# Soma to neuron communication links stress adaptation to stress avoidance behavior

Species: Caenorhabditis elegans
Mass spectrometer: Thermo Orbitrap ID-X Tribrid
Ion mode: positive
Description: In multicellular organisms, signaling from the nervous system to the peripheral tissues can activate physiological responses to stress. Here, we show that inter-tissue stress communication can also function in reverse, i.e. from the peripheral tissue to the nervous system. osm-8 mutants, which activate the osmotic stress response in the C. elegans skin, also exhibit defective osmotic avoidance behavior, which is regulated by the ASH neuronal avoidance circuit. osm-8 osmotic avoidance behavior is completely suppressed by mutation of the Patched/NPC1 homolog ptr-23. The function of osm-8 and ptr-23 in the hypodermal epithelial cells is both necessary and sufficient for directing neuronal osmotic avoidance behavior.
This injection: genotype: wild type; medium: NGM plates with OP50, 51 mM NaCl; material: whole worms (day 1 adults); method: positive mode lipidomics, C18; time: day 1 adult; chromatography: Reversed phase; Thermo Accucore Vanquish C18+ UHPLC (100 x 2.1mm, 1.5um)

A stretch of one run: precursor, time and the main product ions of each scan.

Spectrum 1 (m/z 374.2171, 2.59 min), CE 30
mz:88.112 int:85 | mz:97.065 int:96 | mz:113.059 int:60 | mz:136.860 int:52 | mz:184.073 int:100 | mz:319.187 int:58

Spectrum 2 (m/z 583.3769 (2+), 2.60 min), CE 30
mz:123.117 int:28 | mz:202.107 int:15 | mz:216.123 int:63 | mz:284.185 int:14 | mz:334.727 int:17 | mz:375.766 int:16 | mz:432.782 int:9 | mz:476.318 int:29 | mz:476.818 int:12 | mz:485.286 int:14 | mz:567.364 int:10 | mz:583.377 int:100 | mz:585.376 int:8 | mz:768.466 int:8 | mz:868.551 int:17 | mz:869.548 int:8 | mz:982.586 int:23 | mz:983.582 int:11

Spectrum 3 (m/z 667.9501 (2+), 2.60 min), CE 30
mz:166.158 int:5 | mz:184.073 int:21 | mz:184.169 int:21 | mz:202.107 int:9 | mz:302.196 int:6 | mz:375.769 int:7 | mz:385.270 int:11 | mz:476.316 int:10 | mz:476.812 int:7 | mz:485.285 int:6 | mz:517.356 int:21 | mz:517.859 int:9 | mz:617.905 int:8 | mz:618.404 int:6 | mz:667.950 int:100 | mz:868.559 int:11 | mz:1151.729 int:24 | mz:1152.730 int:13

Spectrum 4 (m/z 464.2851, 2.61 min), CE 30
mz:75.272 int:71 | mz:88.112 int:100 | mz:102.127 int:96 | mz:148.011 int:70 | mz:182.252 int:68 | mz:252.438 int:73

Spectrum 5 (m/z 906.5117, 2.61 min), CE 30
mz:184.073 int:100

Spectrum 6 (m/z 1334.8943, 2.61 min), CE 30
mz:166.159 int:9 | mz:184.169 int:28 | mz:202.107 int:6 | mz:223.924 int:3 | mz:261.799 int:3 | mz:285.180 int:6 | mz:302.196 int:5 | mz:324.215 int:3 | mz:367.258 int:6 | mz:385.269 int:20 | mz:467.349 int:13 | mz:668.449 int:14 | mz:750.522 int:8 | mz:951.630 int:7 | mz:1033.692 int:10 | mz:1151.714 int:5 | mz:1234.811 int:4 | mz:1334.891 int:100

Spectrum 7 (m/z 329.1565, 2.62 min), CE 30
mz:67.944 int:19 | mz:76.094 int:24 | mz:154.838 int:18 | mz:187.112 int:100 | mz:329.153 int:23

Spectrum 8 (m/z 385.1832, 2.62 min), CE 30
mz:88.112 int:85 | mz:97.064 int:73 | mz:101.098 int:58 | mz:109.065 int:100 | mz:123.042 int:79 | mz:137.058 int:54 | mz:154.050 int:52

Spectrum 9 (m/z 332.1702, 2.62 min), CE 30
mz:67.716 int:70 | mz:84.779 int:56 | mz:88.112 int:71 | mz:111.080 int:61 | mz:169.086 int:100

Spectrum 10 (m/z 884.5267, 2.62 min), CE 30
mz:184.073 int:100 | mz:185.076 int:5

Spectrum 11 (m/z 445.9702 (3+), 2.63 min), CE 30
mz:184.171 int:16 | mz:202.108 int:42 | mz:234.178 int:35 | mz:284.185 int:21 | mz:284.684 int:27 | mz:285.185 int:16 | mz:334.727 int:100 | mz:335.228 int:31 | mz:412.274 int:20 | mz:445.971 int:64 | mz:485.286 int:18 | mz:526.325 int:19 | mz:576.372 int:31 | mz:576.869 int:22 | mz:577.366 int:13 | mz:585.377 int:52 | mz:586.379 int:18 | mz:628.413 int:16

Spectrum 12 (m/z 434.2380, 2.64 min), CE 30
mz:73.023 int:27 | mz:88.112 int:100 | mz:99.044 int:29 | mz:123.080 int:33 | mz:413.033 int:30 | mz:413.768 int:30

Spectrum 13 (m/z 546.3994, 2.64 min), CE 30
mz:184.073 int:100

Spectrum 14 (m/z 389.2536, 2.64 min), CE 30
mz:59.060 int:50 | mz:88.112 int:42 | mz:98.985 int:36 | mz:102.091 int:100 | mz:123.117 int:87 | mz:169.086 int:42 | mz:193.139 int:79 | mz:202.108 int:95 | mz:216.123 int:64 | mz:250.153 int:44

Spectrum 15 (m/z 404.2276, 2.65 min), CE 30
mz:58.006 int:41 | mz:88.112 int:100 | mz:97.065 int:44 | mz:101.060 int:46

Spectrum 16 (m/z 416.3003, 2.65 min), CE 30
mz:88.112 int:93 | mz:93.018 int:33 | mz:119.085 int:100 | mz:120.089 int:60 | mz:132.905 int:35

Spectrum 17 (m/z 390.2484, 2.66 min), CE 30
mz:88.112 int:73 | mz:97.065 int:53 | mz:123.116 int:100 | mz:149.023 int:58

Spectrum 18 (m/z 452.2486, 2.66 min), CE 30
mz:118.124 int:76 | mz:133.085 int:100 | mz:187.157 int:87 | mz:271.816 int:80

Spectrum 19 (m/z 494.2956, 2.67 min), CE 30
mz:57.950 int:99 | mz:97.065 int:89 | mz:99.044 int:100 | mz:132.170 int:78 | mz:148.943 int:79

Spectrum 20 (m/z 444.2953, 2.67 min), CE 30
mz:59.060 int:54 | mz:88.112 int:100 | mz:102.127 int:43 | mz:104.992 int:39 | mz:233.738 int:37

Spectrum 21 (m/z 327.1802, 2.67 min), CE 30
mz:121.101 int:96 | mz:175.149 int:100 | mz:226.024 int:94

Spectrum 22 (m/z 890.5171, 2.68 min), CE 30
mz:184.073 int:100

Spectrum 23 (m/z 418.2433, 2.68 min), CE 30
mz:59.061 int:49 | mz:69.962 int:38 | mz:74.096 int:45 | mz:88.112 int:100 | mz:97.064 int:45 | mz:102.127 int:50 | mz:107.034 int:37 | mz:129.173 int:38 | mz:202.870 int:39 | mz:286.288 int:46

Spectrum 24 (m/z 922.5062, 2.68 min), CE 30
mz:125.001 int:3 | mz:184.073 int:100

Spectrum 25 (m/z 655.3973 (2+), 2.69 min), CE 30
mz:159.066 int:9 | mz:184.074 int:52 | mz:184.170 int:13 | mz:202.107 int:10 | mz:204.832 int:8 | mz:216.123 int:45 | mz:225.112 int:23 | mz:284.187 int:8 | mz:285.183 int:12 | mz:444.927 int:11 | mz:476.318 int:15 | mz:485.284 int:9 | mz:605.356 int:21 | mz:655.400 int:100 | mz:729.404 int:9 | mz:1012.601 int:11

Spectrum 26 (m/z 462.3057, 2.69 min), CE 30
mz:67.907 int:40 | mz:88.112 int:100 | mz:97.065 int:65 | mz:102.098 int:44 | mz:102.128 int:89 | mz:123.080 int:43 | mz:132.875 int:47 | mz:147.869 int:44 | mz:446.392 int:45

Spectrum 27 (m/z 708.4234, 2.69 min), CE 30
mz:184.052 int:4 | mz:184.073 int:100

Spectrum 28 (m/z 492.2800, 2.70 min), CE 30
mz:59.061 int:100 | mz:121.101 int:83 | mz:251.122 int:71 | mz:377.836 int:73 | mz:425.372 int:75 | mz:472.100 int:73

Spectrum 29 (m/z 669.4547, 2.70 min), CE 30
mz:79.361 int:3 | mz:84.615 int:3 | mz:102.091 int:7 | mz:109.747 int:4 | mz:118.252 int:3 | mz:184.073 int:100 | mz:476.828 int:3

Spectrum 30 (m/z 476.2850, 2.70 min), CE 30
mz:59.061 int:100 | mz:88.111 int:81 | mz:99.044 int:67 | mz:156.038 int:60

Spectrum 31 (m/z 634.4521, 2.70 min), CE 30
mz:88.112 int:11 | mz:113.431 int:6 | mz:184.073 int:100 | mz:390.271 int:8

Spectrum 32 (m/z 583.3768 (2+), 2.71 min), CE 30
mz:123.117 int:27 | mz:202.107 int:20 | mz:216.123 int:65 | mz:284.185 int:11 | mz:298.201 int:10 | mz:334.726 int:9 | mz:375.766 int:19 | mz:432.783 int:11 | mz:476.318 int:24 | mz:476.819 int:12 | mz:485.285 int:13 | mz:583.377 int:100 | mz:585.375 int:8 | mz:768.457 int:9 | mz:868.550 int:19 | mz:869.552 int:8 | mz:982.581 int:24 | mz:983.584 int:10

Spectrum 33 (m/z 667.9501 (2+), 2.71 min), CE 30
mz:166.158 int:6 | mz:184.073 int:9 | mz:184.169 int:22 | mz:202.107 int:10 | mz:285.181 int:6 | mz:375.766 int:9 | mz:385.270 int:12 | mz:476.317 int:14 | mz:485.285 int:6 | mz:517.356 int:25 | mz:517.857 int:15 | mz:617.905 int:10 | mz:618.403 int:5 | mz:667.950 int:100 | mz:868.555 int:12 | mz:869.556 int:6 | mz:1151.732 int:21 | mz:1152.733 int:11

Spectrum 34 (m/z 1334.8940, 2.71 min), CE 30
mz:166.159 int:9 | mz:184.169 int:30 | mz:202.107 int:4 | mz:285.180 int:7 | mz:302.195 int:4 | mz:367.259 int:5 | mz:385.269 int:16 | mz:467.347 int:15 | mz:585.375 int:2 | mz:668.450 int:10 | mz:750.524 int:10 | mz:868.542 int:2 | mz:951.622 int:12 | mz:952.617 int:2 | mz:1033.704 int:10 | mz:1151.736 int:4 | mz:1234.810 int:6 | mz:1334.893 int:100

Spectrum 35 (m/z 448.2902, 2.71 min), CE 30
mz:88.112 int:100 | mz:259.772 int:20 | mz:313.925 int:23 | mz:324.959 int:21

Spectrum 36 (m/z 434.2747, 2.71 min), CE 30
mz:59.060 int:60 | mz:74.096 int:56 | mz:88.112 int:100 | mz:101.060 int:58 | mz:406.715 int:51

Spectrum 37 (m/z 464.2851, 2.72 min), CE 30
mz:88.112 int:100 | mz:113.060 int:75 | mz:178.189 int:47 | mz:457.303 int:46

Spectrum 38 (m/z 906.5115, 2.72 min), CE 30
mz:184.073 int:100

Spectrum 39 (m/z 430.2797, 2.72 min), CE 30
mz:67.373 int:41 | mz:88.112 int:100 | mz:155.207 int:45 | mz:310.078 int:38

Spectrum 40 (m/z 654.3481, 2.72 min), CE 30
mz:72.991 int:26 | mz:88.112 int:31 | mz:144.863 int:26 | mz:184.073 int:100 | mz:225.112 int:58 | mz:385.716 int:26 | mz:471.308 int:32 | mz:536.784 int:28 | mz:559.448 int:25

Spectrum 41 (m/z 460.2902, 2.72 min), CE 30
mz:59.061 int:29 | mz:88.112 int:44 | mz:102.128 int:28 | mz:119.086 int:100 | mz:158.028 int:26 | mz:334.728 int:32

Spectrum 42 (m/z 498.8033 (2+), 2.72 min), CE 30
mz:117.715 int:11 | mz:123.117 int:43 | mz:181.086 int:14 | mz:202.108 int:18 | mz:216.122 int:100 | mz:232.061 int:12 | mz:284.685 int:33 | mz:291.193 int:16 | mz:364.687 int:14 | mz:391.745 int:37 | mz:498.805 int:21 | mz:607.572 int:13 | mz:699.403 int:25 | mz:742.441 int:11 | mz:787.798 int:13

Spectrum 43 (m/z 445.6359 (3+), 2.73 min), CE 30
mz:184.170 int:16 | mz:202.108 int:40 | mz:234.178 int:26 | mz:284.186 int:16 | mz:284.684 int:28 | mz:285.184 int:16 | mz:319.508 int:8 | mz:334.728 int:99 | mz:335.226 int:33 | mz:412.277 int:9 | mz:426.277 int:8 | mz:445.636 int:100 | mz:485.285 int:20 | mz:576.371 int:23 | mz:576.877 int:14 | mz:585.373 int:54 | mz:586.381 int:16 | mz:628.413 int:10

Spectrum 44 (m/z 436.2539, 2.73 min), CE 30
mz:66.175 int:52 | mz:88.976 int:61 | mz:99.044 int:100

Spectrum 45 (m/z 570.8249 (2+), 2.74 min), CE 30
mz:123.117 int:38 | mz:133.086 int:23 | mz:159.065 int:13 | mz:202.108 int:23 | mz:216.123 int:100 | mz:217.127 int:10 | mz:256.155 int:10 | mz:298.201 int:12 | mz:356.704 int:25 | mz:360.164 int:8 | mz:363.215 int:11 | mz:371.227 int:11 | mz:391.742 int:8 | mz:463.764 int:39 | mz:464.267 int:9 | mz:570.821 int:30 | mz:629.328 int:12 | mz:843.449 int:21

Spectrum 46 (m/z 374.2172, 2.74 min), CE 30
mz:72.892 int:61 | mz:88.112 int:100 | mz:111.081 int:47 | mz:113.059 int:59 | mz:184.072 int:55 | mz:320.719 int:48

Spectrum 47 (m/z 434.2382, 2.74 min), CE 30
mz:68.673 int:81 | mz:97.065 int:94 | mz:172.007 int:80 | mz:173.417 int:100 | mz:267.373 int:76 | mz:280.264 int:86

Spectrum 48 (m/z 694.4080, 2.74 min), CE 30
mz:86.096 int:4 | mz:138.049 int:3 | mz:184.073 int:100

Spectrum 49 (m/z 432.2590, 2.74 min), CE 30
mz:54.033 int:25 | mz:88.112 int:100 | mz:97.064 int:29 | mz:99.043 int:27 | mz:115.075 int:31 | mz:119.086 int:76

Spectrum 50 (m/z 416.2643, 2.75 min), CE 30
mz:88.112 int:100 | mz:102.128 int:41 | mz:119.085 int:98 | mz:286.733 int:42

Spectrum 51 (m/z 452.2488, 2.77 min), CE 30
mz:62.669 int:82 | mz:77.339 int:68 | mz:79.815 int:75 | mz:89.059 int:89 | mz:104.839 int:81 | mz:117.639 int:75 | mz:130.652 int:83 | mz:133.086 int:100 | mz:222.263 int:77

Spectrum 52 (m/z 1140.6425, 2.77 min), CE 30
mz:123.117 int:25 | mz:166.158 int:19 | mz:202.108 int:13 | mz:216.122 int:100 | mz:285.181 int:15 | mz:298.202 int:29 | mz:307.904 int:13 | mz:317.916 int:12 | mz:360.167 int:17 | mz:429.224 int:20 | mz:499.299 int:16 | mz:725.435 int:14 | mz:735.590 int:13 | mz:926.515 int:19 | mz:1140.640 int:67

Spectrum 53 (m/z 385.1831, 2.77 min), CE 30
mz:91.869 int:49 | mz:97.065 int:100 | mz:251.897 int:57 | mz:253.104 int:57 | mz:332.231 int:43 | mz:337.805 int:48

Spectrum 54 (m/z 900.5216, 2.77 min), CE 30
mz:124.999 int:3 | mz:184.073 int:100 | mz:185.077 int:3

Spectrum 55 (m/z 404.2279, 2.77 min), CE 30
mz:59.892 int:39 | mz:88.112 int:100 | mz:97.065 int:71 | mz:107.054 int:47 | mz:123.081 int:42

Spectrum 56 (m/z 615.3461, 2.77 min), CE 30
mz:70.004 int:29 | mz:89.060 int:74 | mz:133.086 int:100 | mz:184.074 int:37 | mz:219.239 int:29 | mz:221.973 int:30 | mz:373.788 int:37

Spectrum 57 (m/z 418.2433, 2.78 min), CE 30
mz:59.060 int:81 | mz:74.096 int:89 | mz:88.112 int:98 | mz:99.044 int:79 | mz:123.080 int:100 | mz:147.865 int:83 | mz:148.141 int:65 | mz:230.268 int:60 | mz:237.049 int:72 | mz:260.250 int:62 | mz:326.349 int:70 | mz:402.765 int:69

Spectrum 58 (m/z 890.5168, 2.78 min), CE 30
mz:184.073 int:100

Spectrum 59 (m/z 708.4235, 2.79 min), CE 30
mz:86.096 int:4 | mz:184.073 int:100

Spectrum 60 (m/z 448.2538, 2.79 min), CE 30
mz:81.977 int:34 | mz:88.112 int:100 | mz:97.065 int:56 | mz:101.060 int:41 | mz:122.975 int:33

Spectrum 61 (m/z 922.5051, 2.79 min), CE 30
mz:125.000 int:4 | mz:184.073 int:100 | mz:185.076 int:3

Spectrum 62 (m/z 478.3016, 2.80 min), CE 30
mz:78.922 int:26 | mz:88.112 int:32 | mz:111.080 int:32 | mz:148.862 int:26 | mz:232.005 int:32 | mz:250.888 int:33 | mz:337.274 int:100

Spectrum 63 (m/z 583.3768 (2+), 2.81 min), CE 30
mz:123.117 int:33 | mz:202.107 int:20 | mz:216.123 int:41 | mz:284.185 int:13 | mz:298.200 int:11 | mz:334.728 int:17 | mz:375.767 int:28 | mz:376.271 int:12 | mz:385.269 int:9 | mz:432.782 int:15 | mz:476.317 int:39 | mz:476.818 int:16 | mz:485.284 int:15 | mz:583.377 int:100 | mz:768.465 int:12 | mz:868.548 int:17 | mz:982.586 int:23 | mz:983.590 int:10

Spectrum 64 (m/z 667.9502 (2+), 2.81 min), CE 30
mz:184.073 int:14 | mz:184.169 int:18 | mz:202.108 int:8 | mz:284.185 int:5 | mz:285.182 int:5 | mz:302.194 int:5 | mz:334.729 int:4 | mz:375.764 int:10 | mz:385.269 int:8 | mz:476.316 int:13 | mz:517.355 int:24 | mz:517.857 int:12 | mz:617.906 int:9 | mz:618.408 int:4 | mz:667.951 int:100 | mz:868.559 int:9 | mz:1151.734 int:19 | mz:1152.742 int:9

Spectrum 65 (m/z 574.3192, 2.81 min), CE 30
mz:119.085 int:100 | mz:123.117 int:4 | mz:129.054 int:4 | mz:133.065 int:5 | mz:189.058 int:3 | mz:271.136 int:6

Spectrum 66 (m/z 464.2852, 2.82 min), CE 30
mz:62.167 int:58 | mz:78.689 int:56 | mz:97.064 int:100 | mz:298.062 int:85

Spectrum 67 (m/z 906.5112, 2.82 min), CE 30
mz:184.073 int:100 | mz:185.077 int:5

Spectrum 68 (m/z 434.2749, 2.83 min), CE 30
mz:74.096 int:54 | mz:88.112 int:100 | mz:198.836 int:51 | mz:256.749 int:47

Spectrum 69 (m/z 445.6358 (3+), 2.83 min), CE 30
mz:202.108 int:47 | mz:202.435 int:19 | mz:284.683 int:48 | mz:290.104 int:22 | mz:334.729 int:100 | mz:335.227 int:49 | mz:412.270 int:30 | mz:412.604 int:40 | mz:445.637 int:96 | mz:576.369 int:44 | mz:585.374 int:52 | mz:586.382 int:34 | mz:786.290 int:26 | mz:914.113 int:28

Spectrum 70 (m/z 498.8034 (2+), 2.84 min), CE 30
mz:123.116 int:35 | mz:159.065 int:10 | mz:184.072 int:7 | mz:184.133 int:13 | mz:202.106 int:17 | mz:216.123 int:100 | mz:217.127 int:13 | mz:279.849 int:7 | mz:284.184 int:10 | mz:284.682 int:16 | mz:291.194 int:13 | mz:298.200 int:9 | mz:391.742 int:50 | mz:392.244 int:29 | mz:485.286 int:17 | mz:498.805 int:42 | mz:699.409 int:27 | mz:700.413 int:10

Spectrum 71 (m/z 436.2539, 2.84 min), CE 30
mz:58.825 int:59 | mz:78.939 int:70 | mz:84.249 int:56 | mz:184.072 int:100 | mz:201.705 int:65 | mz:220.644 int:58 | mz:277.333 int:61

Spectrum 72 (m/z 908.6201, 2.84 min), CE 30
mz:123.117 int:3 | mz:166.160 int:7 | mz:184.052 int:4 | mz:184.073 int:100 | mz:185.076 int:4 | mz:216.123 int:4 | mz:298.203 int:5 | mz:328.249 int:3 | mz:581.381 int:8 | mz:776.583 int:4 | mz:908.619 int:46

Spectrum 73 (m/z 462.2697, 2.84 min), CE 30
mz:88.112 int:100 | mz:102.128 int:74 | mz:121.101 int:50 | mz:238.087 int:44

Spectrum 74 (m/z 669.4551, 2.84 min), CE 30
mz:184.073 int:100
